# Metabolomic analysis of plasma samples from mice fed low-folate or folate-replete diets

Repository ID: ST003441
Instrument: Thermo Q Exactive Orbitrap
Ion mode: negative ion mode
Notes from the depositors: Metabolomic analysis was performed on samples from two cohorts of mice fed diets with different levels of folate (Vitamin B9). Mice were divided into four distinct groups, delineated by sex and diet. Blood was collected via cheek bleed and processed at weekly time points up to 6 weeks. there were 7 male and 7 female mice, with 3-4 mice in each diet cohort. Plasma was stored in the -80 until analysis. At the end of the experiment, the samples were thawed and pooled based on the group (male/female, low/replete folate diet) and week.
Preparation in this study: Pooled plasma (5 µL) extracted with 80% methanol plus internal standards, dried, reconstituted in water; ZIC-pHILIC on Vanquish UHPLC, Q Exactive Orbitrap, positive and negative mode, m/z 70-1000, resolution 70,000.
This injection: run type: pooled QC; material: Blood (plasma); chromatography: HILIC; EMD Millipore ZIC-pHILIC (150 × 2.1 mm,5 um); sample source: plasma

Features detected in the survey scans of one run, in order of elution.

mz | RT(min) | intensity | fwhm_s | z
432.093 | 11.57 | 1.5e5 | 11 | -
523.059 | 11.57 | 1.1e5 | 12 | -
545.041 | 11.57 | 1.0e5 | 11 | -
304.062 | 11.57 | 6.3e4 | 11 | -
450.067 | 11.57 | 5.1e4 | 11 | 1
485.996 | 11.57 | 3.8e4 | 12 | -
303.084 | 11.59 | 2.5e5 | 11 | 1
246.063 | 11.59 | 7.2e4 | 12 | -
554.139 | 11.59 | 5.7e4 | 13 | -
184.986 | 11.61 | 3.1e5 | 21 | -
285.073 | 11.61 | 1.1e5 | 11 | -
203.057 | 11.61 | 4.8e4 | 19 | -
96.978 | 11.63 | 1.4e5 | 286 | -
90.019 | 11.63 | 1.2e5 | 21 | -
226.942 | 11.63 | 7.8e4 | 11 | -
275.089 | 11.64 | 3.0e5 | 10 | 1
390.042 | 11.64 | 7.1e4 | 10 | -
370.870 | 11.64 | 3.7e4 | 56 | -
885.557 | 11.66 | 3.8e5 | 70 | 1
302.148 | 11.66 | 3.4e5 | 11 | 1
324.130 | 11.66 | 4.3e4 | 12 | -
192.920 | 11.66 | 3.8e4 | 63 | -
296.123 | 11.68 | 8.9e4 | 11 | -
372.119 | 11.68 | 5.4e4 | 11 | -
857.525 | 11.68 | 3.8e4 | 49 | -
372.068 | 11.68 | 3.5e4 | 12 | -
292.892 | 11.70 | 1.6e5 | 52 | -
238.128 | 11.70 | 5.1e4 | 72 | -
351.058 | 11.74 | 2.6e5 | 11 | 1
209.031 | 11.74 | 1.5e5 | 12 | -
286.014 | 11.74 | 5.6e4 | 74 | -
271.058 | 11.74 | 4.3e4 | 11 | -
371.100 | 11.74 | 4.1e4 | 12 | -
121.030 | 11.76 | 2.9e5 | 23 | -
221.155 | 11.76 | 3.9e4 | 55 | -
118.999 | 11.78 | 7.8e4 | 11 | -
289.068 | 11.78 | 6.7e4 | 11 | -
330.961 | 11.80 | 2.3e5 | 12 | 1
260.126 | 11.80 | 1.6e5 | 11 | -
251.987 | 11.80 | 1.3e5 | 12 | -
408.939 | 11.80 | 5.8e4 | 11 | -
286.913 | 11.80 | 5.3e4 | 57 | -
360.870 | 11.80 | 4.6e4 | 55 | -
329.965 | 11.82 | 6.8e4 | 10 | -
146.046 | 11.84 | 1.3e5 | 11 | -
170.992 | 11.84 | 4.5e4 | 11 | -
861.556 | 11.84 | 3.9e4 | 55 | -
274.907 | 11.84 | 3.6e4 | 56 | -
210.932 | 11.86 | 5.7e4 | 59 | -
79.957 | 11.86 | 3.8e4 | 12 | -
310.903 | 11.90 | 1.0e5 | 54 | -
246.992 | 11.90 | 5.7e4 | 14 | -
173.958 | 11.92 | 1.2e5 | 45 | -
122.968 | 11.92 | 8.0e4 | 48 | -
165.093 | 11.92 | 7.3e4 | 84 | -
236.922 | 11.92 | 4.2e4 | 39 | -
231.009 | 11.92 | 4.1e4 | 8 | -
293.892 | 11.92 | 3.8e4 | 46 | -
180.959 | 11.92 | 3.7e4 | 37 | -
151.040 | 11.94 | 1.6e5 | 18 | -
205.973 | 11.94 | 8.4e4 | 14 | -
155.947 | 11.94 | 6.9e4 | 45 | -
134.973 | 11.94 | 6.5e4 | 33 | -
187.025 | 11.94 | 5.0e4 | 12 | -
208.935 | 11.96 | 1.3e5 | 61 | -
236.106 | 11.96 | 5.8e4 | 72 | -
233.925 | 11.96 | 4.4e4 | 51 | -
186.000 | 11.96 | 3.7e4 | 12 | -
205.036 | 11.98 | 3.0e5 | 14 | 1
136.008 | 11.98 | 1.4e5 | 13 | -
221.952 | 11.98 | 1.1e5 | 13 | -
79.957 | 11.98 | 7.1e4 | 11 | -
112.937 | 11.98 | 6.3e4 | 12 | -
252.979 | 11.98 | 4.4e4 | 6 | -
204.914 | 11.98 | 4.3e4 | 42 | -
335.903 | 11.98 | 4.3e4 | 52 | -
200.969 | 12.00 | 7.2e4 | 13 | -
145.099 | 12.00 | 4.4e4 | 18 | -
78.959 | 12.02 | 2.8e5 | 10 | -
232.925 | 12.02 | 2.7e5 | 52 | -
224.916 | 12.02 | 8.6e4 | 65 | -
194.941 | 12.02 | 7.5e4 | 33 | -
236.024 | 12.02 | 7.3e4 | 11 | -
661.119 | 12.02 | 5.5e4 | 12 | -
328.926 | 12.02 | 4.3e4 | 27 | -
305.070 | 12.04 | 2.0e5 | 11 | 2
336.899 | 12.04 | 1.5e5 | 55 | 1
168.982 | 12.04 | 9.9e4 | 11 | -
166.976 | 12.04 | 8.0e4 | 10 | -
257.925 | 12.04 | 5.3e4 | 42 | -
406.904 | 12.04 | 5.2e4 | 38 | -
244.953 | 12.04 | 4.5e4 | 10 | -
199.960 | 12.04 | 3.8e4 | 15 | -
308.073 | 12.06 | 1.6e5 | 12 | 2
639.138 | 12.06 | 1.5e5 | 11 | 1
633.131 | 12.06 | 1.5e5 | 11 | 1
174.955 | 12.06 | 8.8e4 | 48 | -
298.914 | 12.06 | 6.9e4 | 39 | -
655.113 | 12.06 | 6.4e4 | 12 | -
322.931 | 12.06 | 4.2e4 | 6 | -
312.009 | 12.06 | 3.9e4 | 20 | -
396.867 | 12.06 | 3.9e4 | 16 | -
258.922 | 12.08 | 1.9e5 | 52 | -
313.005 | 12.08 | 1.4e5 | 19 | -
614.152 | 12.08 | 1.2e5 | 11 | 1
156.944 | 12.08 | 7.7e4 | 41 | -
228.932 | 12.08 | 6.1e4 | 35 | -
390.982 | 12.08 | 6.0e4 | 18 | -
280.903 | 12.10 | 5.3e4 | 42 | -
189.041 | 12.10 | 4.1e4 | 20 | -
677.096 | 12.10 | 3.7e4 | 11 | -
206.047 | 12.12 | 5.5e4 | 48 | -
140.979 | 12.12 | 4.3e4 | 45 | -
259.921 | 12.12 | 3.7e4 | 43 | -
198.955 | 12.14 | 1.7e5 | 71 | -
162.961 | 12.14 | 9.3e4 | 37 | -
358.881 | 12.14 | 4.6e4 | 26 | -
220.937 | 12.14 | 4.2e4 | 46 | -
320.896 | 12.14 | 4.1e4 | 32 | -
340.932 | 12.16 | 1.9e5 | 8 | 1
276.932 | 12.16 | 7.5e4 | 50 | -
365.932 | 12.16 | 5.0e4 | 8 | -
418.909 | 12.16 | 4.0e4 | 7 | -
222.916 | 12.16 | 3.7e4 | 35 | -
210.973 | 12.18 | 3.1e5 | 10 | -
287.954 | 12.18 | 1.6e5 | 10 | -
270.940 | 12.18 | 1.3e5 | 10 | -
262.954 | 12.18 | 1.1e5 | 8 | -
289.950 | 12.18 | 8.0e4 | 8 | 1
554.126 | 12.18 | 7.7e4 | 11 | 1
348.918 | 12.18 | 6.8e4 | 10 | -
188.940 | 12.18 | 5.9e4 | 36 | -
197.959 | 12.18 | 4.9e4 | 62 | -
110.970 | 12.18 | 4.6e4 | 7 | -
290.947 | 12.18 | 4.3e4 | 10 | -
138.988 | 12.18 | 3.9e4 | 11 | -
444.906 | 12.18 | 3.9e4 | 8 | -
366.928 | 12.20 | 1.7e5 | 10 | 1
209.977 | 12.20 | 7.0e4 | 11 | -
373.040 | 12.20 | 5.7e4 | 7 | -
247.058 | 12.22 | 4.5e4 | 7 | -
348.904 | 12.24 | 2.2e5 | 6 | -
238.902 | 12.24 | 8.7e4 | 5 | -
224.907 | 12.24 | 4.7e4 | 6 | -
200.987 | 12.24 | 4.0e4 | 8 | -
228.922 | 12.24 | 3.9e4 | 6 | -
270.926 | 12.26 | 2.2e5 | 6 | -
330.893 | 12.26 | 2.0e5 | 7 | -
158.935 | 12.26 | 1.5e5 | 6 | -
254.912 | 12.26 | 1.5e5 | 7 | -
449.025 | 12.26 | 1.4e5 | 4 | -
216.919 | 12.26 | 1.3e5 | 6 | -
260.874 | 12.26 | 9.1e4 | 5 | -
336.869 | 12.26 | 8.2e4 | 4 | -
356.890 | 12.26 | 7.1e4 | 9 | -
374.900 | 12.26 | 5.6e4 | 5 | -
229.003 | 12.26 | 4.8e4 | 7 | -
296.923 | 12.26 | 4.4e4 | 6 | -
408.870 | 12.26 | 4.2e4 | 4 | -
238.892 | 12.28 | 1.6e5 | 6 | -
218.945 | 12.28 | 1.6e5 | 7 | -
253.915 | 12.28 | 1.6e5 | 7 | -
176.934 | 12.28 | 1.0e5 | 14 | -
134.916 | 12.28 | 9.2e4 | 18 | -
194.917 | 12.28 | 7.6e4 | 5 | -
136.940 | 12.28 | 7.5e4 | 16 | -
278.912 | 12.28 | 6.0e4 | 11 | -
472.783 | 12.30 | 1.1e5 | 12 | -
576.759 | 12.30 | 9.8e4 | 13 | -
96.985 | 12.30 | 8.9e4 | 6 | -
79.957 | 12.30 | 6.0e4 | 13 | -
216.898 | 12.30 | 5.9e4 | 14 | -
232.875 | 12.30 | 4.5e4 | 14 | -
320.884 | 12.30 | 3.9e4 | 12 | -
456.809 | 12.32 | 3.2e5 | 13 | -
308.049 | 12.32 | 2.0e5 | 18 | -
338.855 | 12.32 | 1.6e5 | 12 | -
352.834 | 12.32 | 1.5e5 | 12 | -
114.936 | 12.32 | 1.3e5 | 167 | -
175.937 | 12.32 | 1.3e5 | 12 | -
254.904 | 12.32 | 1.1e5 | 11 | -
136.863 | 12.32 | 7.9e4 | 15 | -
217.909 | 12.32 | 5.7e4 | 13 | -
412.843 | 12.32 | 5.1e4 | 9 | -
414.821 | 12.32 | 4.5e4 | 8 | -
374.854 | 12.32 | 4.2e4 | 15 | -
312.882 | 12.32 | 4.0e4 | 6 | -
316.872 | 12.32 | 4.0e4 | 8 | -
414.838 | 12.32 | 3.6e4 | 13 | -
120.938 | 12.32 | 3.5e4 | 18 | -
195.927 | 12.34 | 4.6e5 | 11 | -
232.884 | 12.34 | 2.8e5 | 13 | -
132.868 | 12.34 | 2.8e5 | 15 | -
125.900 | 12.34 | 2.5e5 | 8 | -
314.878 | 12.34 | 2.1e5 | 11 | -
315.866 | 12.34 | 9.6e4 | 9 | -
156.927 | 12.34 | 9.1e4 | 8 | -
280.891 | 12.34 | 6.9e4 | 9 | -
332.838 | 12.34 | 5.9e4 | 8 | -
358.869 | 12.34 | 5.6e4 | 9 | -
185.893 | 12.34 | 5.3e4 | 8 | -
198.928 | 12.34 | 5.1e4 | 7 | -
256.891 | 12.34 | 5.0e4 | 7 | -
458.804 | 12.34 | 4.6e4 | 11 | -
525.966 | 12.34 | 4.6e4 | 9 | -
176.917 | 12.36 | 4.0e5 | 9 | -
218.906 | 12.36 | 3.5e5 | 13 | -
254.895 | 12.36 | 3.4e5 | 7 | -
97.960 | 12.36 | 2.9e5 | 11 | -
330.843 | 12.36 | 2.5e5 | 12 | -
434.814 | 12.36 | 1.7e5 | 12 | 1
406.016 | 12.36 | 1.3e5 | 12 | -
450.790 | 12.36 | 1.3e5 | 11 | -
276.877 | 12.36 | 1.2e5 | 9 | -
396.826 | 12.36 | 7.9e4 | 9 | -
178.913 | 12.36 | 6.1e4 | 7 | -
196.886 | 12.36 | 4.8e4 | 6 | -
259.840 | 12.36 | 4.1e4 | 7 | -
99.045 | 12.36 | 3.9e4 | 20 | -
330.852 | 12.36 | 3.8e4 | 14 | -
138.971 | 12.38 | 2.6e5 | 11 | -
194.921 | 12.38 | 1.4e5 | 6 | -
292.896 | 12.38 | 1.2e5 | 8 | -
316.862 | 12.38 | 1.2e5 | 11 | -
79.957 | 12.38 | 9.7e4 | 9 | -
434.827 | 12.38 | 8.4e4 | 11 | -
198.920 | 12.38 | 7.8e4 | 8 | -
238.880 | 12.38 | 7.7e4 | 12 | -
218.914 | 12.38 | 6.2e4 | 15 | -
194.857 | 12.38 | 5.5e4 | 11 | -
237.884 | 12.38 | 4.2e4 | 9 | -
166.041 | 12.38 | 3.6e4 | 12 | -
194.869 | 12.40 | 1.9e5 | 175 | -
294.887 | 12.40 | 1.2e5 | 13 | -
186.115 | 12.40 | 4.2e4 | 29 | -
592.733 | 12.40 | 3.7e4 | 12 | -
314.865 | 12.42 | 3.8e5 | 12 | -
105.936 | 12.42 | 2.2e5 | 203 | -
554.765 | 12.42 | 6.8e4 | 11 | -
848.604 | 12.42 | 5.6e4 | 42 | -
391.033 | 12.44 | 3.2e5 | 6 | -
296.974 | 12.44 | 1.2e5 | 8 | -
390.037 | 12.44 | 8.4e4 | 5 | -
312.934 | 12.44 | 8.4e4 | 8 | -
358.841 | 12.44 | 5.3e4 | 5 | -
570.742 | 12.44 | 4.6e4 | 11 | -
371.067 | 12.44 | 3.7e4 | 12 | -
288.988 | 12.46 | 4.0e5 | 8 | -
256.978 | 12.46 | 2.1e5 | 15 | -
427.998 | 12.46 | 6.4e4 | 18 | -
206.946 | 12.46 | 5.2e4 | 12 | -
844.575 | 12.46 | 4.4e4 | 21 | -
170.119 | 12.46 | 3.9e4 | 94 | -
125.900 | 12.48 | 2.5e5 | 5 | -
191.005 | 12.48 | 1.0e5 | 13 | -
408.925 | 12.48 | 9.3e4 | 8 | -
310.957 | 12.48 | 6.4e4 | 7 | -
190.991 | 12.48 | 6.2e4 | 15 | -
432.938 | 12.48 | 6.1e4 | 12 | -
130.999 | 12.48 | 5.6e4 | 13 | -
374.900 | 12.48 | 4.5e4 | 8 | -
169.000 | 12.48 | 4.5e4 | 14 | -
310.970 | 12.49 | 4.8e5 | 8 | -
450.949 | 12.49 | 3.6e5 | 6 | 1
147.030 | 12.49 | 3.4e5 | 18 | 1
231.000 | 12.49 | 3.1e5 | 12 | -
217.017 | 12.49 | 1.6e5 | 11 | -
126.989 | 12.49 | 1.4e5 | 12 | -
130.023 | 12.49 | 1.1e5 | 12 | -
158.935 | 12.49 | 1.1e5 | 19 | -
154.999 | 12.49 | 9.0e4 | 11 | -
430.919 | 12.49 | 8.2e4 | 6 | -
332.939 | 12.49 | 8.2e4 | 6 | -
449.952 | 12.49 | 6.9e4 | 5 | -
288.919 | 12.49 | 3.7e4 | 11 | -
95.025 | 12.49 | 3.5e4 | 14 | -
212.990 | 12.51 | 3.8e5 | 12 | 1
332.951 | 12.51 | 1.2e5 | 8 | -
405.017 | 12.51 | 7.3e4 | 8 | -
336.870 | 12.51 | 5.8e4 | 14 | -
260.874 | 12.51 | 5.1e4 | 16 | -
326.944 | 12.51 | 4.8e4 | 8 | -
354.933 | 12.51 | 4.7e4 | 11 | -
92.022 | 12.51 | 4.4e4 | 60 | -
216.020 | 12.51 | 4.4e4 | 9 | -
137.036 | 12.51 | 4.3e4 | 21 | -
169.012 | 12.51 | 4.3e4 | 8 | -
96.970 | 12.53 | 4.6e5 | 21 | -
213.002 | 12.53 | 2.3e5 | 14 | -
189.125 | 12.53 | 1.7e5 | 16 | -
405.030 | 12.53 | 1.2e5 | 8 | -
216.919 | 12.53 | 8.2e4 | 18 | -
250.987 | 12.53 | 7.1e4 | 12 | -
310.979 | 12.53 | 6.4e4 | 12 | -
264.952 | 12.53 | 5.8e4 | 42 | -
426.999 | 12.53 | 5.2e4 | 8 | -
251.042 | 12.53 | 5.0e4 | 18 | -
279.953 | 12.53 | 4.1e4 | 9 | -
427.012 | 12.53 | 3.6e4 | 8 | -
121.030 | 12.55 | 3.3e5 | 68 | -
191.035 | 12.55 | 1.4e5 | 13 | -
252.982 | 12.55 | 1.1e5 | 13 | -
246.978 | 12.55 | 7.1e4 | 11 | -
146.025 | 12.55 | 6.7e4 | 19 | -
228.976 | 12.55 | 4.6e4 | 11 | -
345.080 | 12.55 | 4.1e4 | 7 | -
169.124 | 12.55 | 3.9e4 | 22 | -
161.094 | 12.55 | 3.8e4 | 18 | -
167.108 | 12.55 | 3.7e4 | 45 | -
118.041 | 12.55 | 3.6e4 | 8 | -
211.098 | 12.55 | 3.5e4 | 59 | -
191.032 | 12.57 | 1.5e5 | 14 | -
332.961 | 12.57 | 6.5e4 | 11 | -
211.107 | 12.57 | 4.1e4 | 11 | -
157.015 | 12.59 | 1.6e5 | 8 | -
234.984 | 12.59 | 1.5e5 | 14 | -
191.088 | 12.59 | 1.1e5 | 9 | -
152.036 | 12.59 | 4.2e4 | 20 | -
76.970 | 12.61 | 4.2e5 | 21 | -
205.036 | 12.61 | 2.1e5 | 9 | -
190.953 | 12.63 | 6.8e4 | 13 | -
261.150 | 12.63 | 5.2e4 | 37 | -
251.033 | 12.63 | 4.5e4 | 17 | -
198.865 | 12.63 | 4.4e4 | 47 | -
273.014 | 12.63 | 4.0e4 | 12 | -
171.075 | 12.63 | 3.9e4 | 18 | -
285.155 | 12.65 | 1.0e5 | 13 | -
216.982 | 12.67 | 1.2e5 | 13 | -
357.084 | 12.67 | 5.5e4 | 13 | -
116.960 | 12.69 | 5.0e4 | 7 | -
76.970 | 12.71 | 4.4e5 | 13 | -
305.049 | 12.71 | 1.1e5 | 17 | -
406.904 | 12.71 | 8.3e4 | 51 | -
236.912 | 12.71 | 5.3e4 | 25 | -
135.046 | 12.71 | 4.0e4 | 155 | -
78.959 | 12.75 | 1.1e5 | 21 | -
238.902 | 12.75 | 4.5e4 | 24 | -
224.907 | 12.75 | 3.7e4 | 21 | -
252.925 | 12.79 | 6.7e4 | 36 | -
335.903 | 12.79 | 4.2e4 | 49 | -
154.063 | 12.81 | 8.5e4 | 40 | -
239.017 | 12.81 | 4.1e4 | 54 | -
191.088 | 12.81 | 3.8e4 | 12 | -
258.922 | 12.83 | 2.1e5 | 291 | -
198.955 | 12.83 | 1.7e5 | 67 | -
282.252 | 12.83 | 5.1e4 | 13 | -
118.952 | 12.83 | 4.9e4 | 50 | -
236.922 | 12.83 | 4.0e4 | 41 | -
80.965 | 12.87 | 2.6e5 | 21 | -
159.114 | 12.87 | 1.1e5 | 18 | -
208.935 | 12.87 | 9.2e4 | 30 | -
234.914 | 12.87 | 7.4e4 | 38 | -
196.929 | 12.89 | 5.8e4 | 51 | -
140.072 | 12.89 | 4.2e4 | 35 | -
125.900 | 12.91 | 2.4e5 | 41 | -
259.921 | 12.91 | 4.1e4 | 61 | -
174.947 | 12.93 | 1.6e5 | 47 | -
170.997 | 12.93 | 1.5e5 | 34 | -
76.970 | 12.95 | 4.4e5 | 283 | -
233.925 | 12.95 | 7.3e4 | 30 | -
306.077 | 12.95 | 4.5e4 | 47 | -
128.997 | 12.97 | 2.4e5 | 30 | -
310.903 | 12.97 | 1.0e5 | 30 | -
194.906 | 12.97 | 7.0e4 | 31 | -
234.922 | 12.97 | 4.7e4 | 34 | -
396.866 | 12.97 | 4.5e4 | 43 | -
210.932 | 12.97 | 4.2e4 | 28 | -
337.899 | 12.97 | 4.1e4 | 48 | -
232.925 | 12.99 | 4.5e5 | 37 | -
292.892 | 12.99 | 1.8e5 | 34 | -
174.955 | 12.99 | 1.4e5 | 37 | -
139.007 | 12.99 | 1.3e5 | 35 | -
370.870 | 12.99 | 4.1e4 | 29 | -
308.058 | 13.01 | 5.2e4 | 63 | -
158.945 | 13.01 | 4.6e4 | 52 | -
286.913 | 13.01 | 3.9e4 | 29 | -
237.125 | 13.03 | 3.5e5 | 313 | -
155.947 | 13.05 | 1.0e5 | 40 | -
156.944 | 13.05 | 1.0e5 | 51 | -
173.958 | 13.07 | 2.1e5 | 40 | 1
293.892 | 13.07 | 4.6e4 | 26 | -
257.925 | 13.09 | 6.4e4 | 71 | -
224.916 | 13.09 | 5.5e4 | 46 | -
78.959 | 13.11 | 9.7e4 | 16 | -
238.128 | 13.11 | 4.7e4 | 308 | -
244.906 | 13.11 | 4.1e4 | 42 | -
336.899 | 13.13 | 1.5e5 | 52 | -
194.940 | 13.13 | 1.0e5 | 51 | -
358.881 | 13.13 | 6.9e4 | 42 | -
156.956 | 13.13 | 5.1e4 | 38 | -
314.888 | 13.13 | 4.2e4 | 51 | -
258.992 | 13.15 | 4.7e4 | 16 | -
293.177 | 13.17 | 3.2e5 | 322 | 1
298.914 | 13.17 | 1.1e5 | 57 | -
228.932 | 13.17 | 1.0e5 | 41 | -
188.940 | 13.17 | 8.3e4 | 48 | -
222.916 | 13.17 | 5.8e4 | 43 | -
162.961 | 13.19 | 1.4e5 | 52 | -
180.959 | 13.19 | 5.2e4 | 42 | -
204.914 | 13.23 | 8.0e4 | 48 | -
